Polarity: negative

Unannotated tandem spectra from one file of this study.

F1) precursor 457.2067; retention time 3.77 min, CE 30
72.9589 = 100

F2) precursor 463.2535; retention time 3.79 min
463.2539 = 100

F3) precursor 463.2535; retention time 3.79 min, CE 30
72.4134 = 100, 96.8557 = 49, 96.8624 = 97, 417.2451 = 81

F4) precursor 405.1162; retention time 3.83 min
405.1163 = 100

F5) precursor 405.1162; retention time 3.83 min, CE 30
135.0057 = 100, 153.0157 = 73

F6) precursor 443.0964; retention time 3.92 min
443.0969 = 100

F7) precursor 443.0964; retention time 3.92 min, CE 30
96.8593 = 61, 135.0267 = 100, 135.0418 = 21, 163.0369 = 57, 179.0317 = 28, 281.0640 = 27, 297.0596 = 75

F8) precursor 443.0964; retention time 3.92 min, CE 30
135.0269 = 74, 163.0371 = 100, 281.0655 = 58, 297.0601 = 87

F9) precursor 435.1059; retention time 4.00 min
435.1066 = 100

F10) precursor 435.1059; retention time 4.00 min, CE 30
189.0176 = 23, 217.0118 = 43, 341.0639 = 100, 435.1028 = 66

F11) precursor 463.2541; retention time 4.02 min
417.2465 = 4, 453.2246 = 3, 455.2236 = 1, 463.2541 = 100

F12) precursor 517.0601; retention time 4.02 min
351.1638 = 4, 417.2465 = 26, 419.2520 = 1, 517.0609 = 100

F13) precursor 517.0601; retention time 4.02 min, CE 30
72.4578 = 50, 96.8601 = 100

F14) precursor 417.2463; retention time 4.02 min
417.2465 = 100

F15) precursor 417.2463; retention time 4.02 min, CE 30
59.0116 = 60, 71.0113 = 100, 73.0273 = 32, 85.0271 = 39, 89.0219 = 23, 96.8572 = 35, 101.0215 = 79, 113.0214 = 47, 161.0428 = 36, 417.2470 = 82

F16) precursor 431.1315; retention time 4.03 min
431.1315 = 100

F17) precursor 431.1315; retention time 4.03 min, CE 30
161.0218 = 100, 431.1319 = 65

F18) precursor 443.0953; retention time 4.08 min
443.0964 = 100

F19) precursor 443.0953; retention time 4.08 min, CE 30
96.8606 = 88, 163.0384 = 100

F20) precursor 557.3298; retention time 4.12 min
387.1427 = 17, 388.1449 = 5, 557.3301 = 100

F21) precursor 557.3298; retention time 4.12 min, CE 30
72.3905 = 73, 96.8581 = 100

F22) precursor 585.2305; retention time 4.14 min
585.2316 = 100

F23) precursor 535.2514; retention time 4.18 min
339.0703 = 100, 340.0730 = 12, 341.0757 = 2, 385.0755 = 67, 386.0784 = 9, 535.2515 = 20

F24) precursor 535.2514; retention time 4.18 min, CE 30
96.8615 = 83, 161.0209 = 100

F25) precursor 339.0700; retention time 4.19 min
339.0700 = 100

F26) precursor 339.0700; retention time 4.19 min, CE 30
91.0162 = 24, 96.8618 = 16, 109.0262 = 15, 135.0059 = 100, 153.0159 = 67, 339.0699 = 46

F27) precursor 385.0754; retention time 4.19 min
339.0700 = 100, 340.0730 = 12, 341.0757 = 2, 385.0754 = 67

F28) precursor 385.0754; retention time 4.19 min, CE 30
72.2575 = 67, 96.8606 = 100, 135.0061 = 35, 339.0694 = 44

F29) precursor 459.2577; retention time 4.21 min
459.2577 = 100

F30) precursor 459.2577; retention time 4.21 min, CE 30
59.0117 = 100, 96.8603 = 55

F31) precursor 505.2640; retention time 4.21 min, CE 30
96.8617 = 100, 399.2390 = 25

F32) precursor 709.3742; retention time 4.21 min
459.2577 = 25, 460.2613 = 6, 463.2528 = 6, 503.2480 = 6, 505.2644 = 100, 506.2664 = 20, 507.2677 = 3, 709.3753 = 48

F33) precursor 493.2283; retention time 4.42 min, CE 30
89.0217 = 52, 447.2215 = 100

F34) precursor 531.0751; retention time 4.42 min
531.0754 = 100

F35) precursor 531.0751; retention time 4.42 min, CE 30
72.4235 = 58, 96.8585 = 78, 531.0750 = 100

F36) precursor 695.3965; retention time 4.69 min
695.3970 = 100

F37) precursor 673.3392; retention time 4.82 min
673.3392 = 100

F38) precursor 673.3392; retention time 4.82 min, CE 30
96.8613 = 100

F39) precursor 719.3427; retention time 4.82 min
673.3392 = 100, 674.3412 = 33, 675.3451 = 8, 719.3427 = 97

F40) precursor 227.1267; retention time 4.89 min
183.1358 = 3, 227.1269 = 100

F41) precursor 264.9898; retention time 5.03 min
223.0176 = 4, 227.0106 = 3, 229.0075 = 5, 231.0042 = 4, 233.0021 = 4, 234.9974 = 5, 236.9948 = 3, 238.9926 = 29, 240.9883 = 17, 242.9871 = 3, 244.9842 = 3, 249.0136 = 4, 253.0087 = 4, 255.0044 = 10, 257.0027 = 4, 258.9995 = 9, 260.9949 = 13, 264.9898 = 100

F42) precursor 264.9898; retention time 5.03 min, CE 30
68.9933 = 80, 112.9829 = 100

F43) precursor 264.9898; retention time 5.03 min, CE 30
68.9935 = 74, 112.9824 = 100

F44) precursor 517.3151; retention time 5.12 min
517.3158 = 100

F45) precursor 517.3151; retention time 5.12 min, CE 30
72.2972 = 77, 96.8616 = 100, 517.3159 = 75

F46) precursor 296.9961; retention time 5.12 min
281.0210 = 3, 283.0182 = 4, 285.0150 = 9, 287.0107 = 17, 289.0089 = 12, 291.0061 = 10, 293.0029 = 8, 294.9995 = 7, 296.9961 = 100

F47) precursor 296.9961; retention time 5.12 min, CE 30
68.9934 = 54, 112.9826 = 100

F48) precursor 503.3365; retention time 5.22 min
503.3365 = 100

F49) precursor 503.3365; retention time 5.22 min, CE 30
72.2287 = 40, 96.8620 = 85, 503.3337 = 100

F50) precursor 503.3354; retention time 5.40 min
503.3354 = 100

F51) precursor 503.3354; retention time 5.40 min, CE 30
503.3327 = 100

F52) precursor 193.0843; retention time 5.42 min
193.0845 = 100

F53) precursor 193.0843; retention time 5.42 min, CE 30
90.9305 = 4, 177.0520 = 1, 193.0842 = 100

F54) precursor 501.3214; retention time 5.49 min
501.3220 = 100

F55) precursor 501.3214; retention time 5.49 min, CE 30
72.2299 = 42, 96.8575 = 43, 96.8645 = 21, 501.3211 = 100

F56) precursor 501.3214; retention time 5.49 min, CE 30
501.3216 = 100

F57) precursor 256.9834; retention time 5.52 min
237.0130 = 2, 239.0113 = 3, 241.0078 = 8, 243.0044 = 4, 245.0014 = 7, 246.9982 = 8, 248.9956 = 4, 250.9929 = 6, 252.9890 = 5, 254.9869 = 3, 256.9834 = 100

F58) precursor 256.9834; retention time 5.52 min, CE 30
92.9928 = 100, 140.9936 = 34, 208.9819 = 69, 236.9760 = 75

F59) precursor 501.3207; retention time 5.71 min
501.3215 = 100

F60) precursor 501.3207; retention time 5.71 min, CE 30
96.8589 = 100, 501.3170 = 34
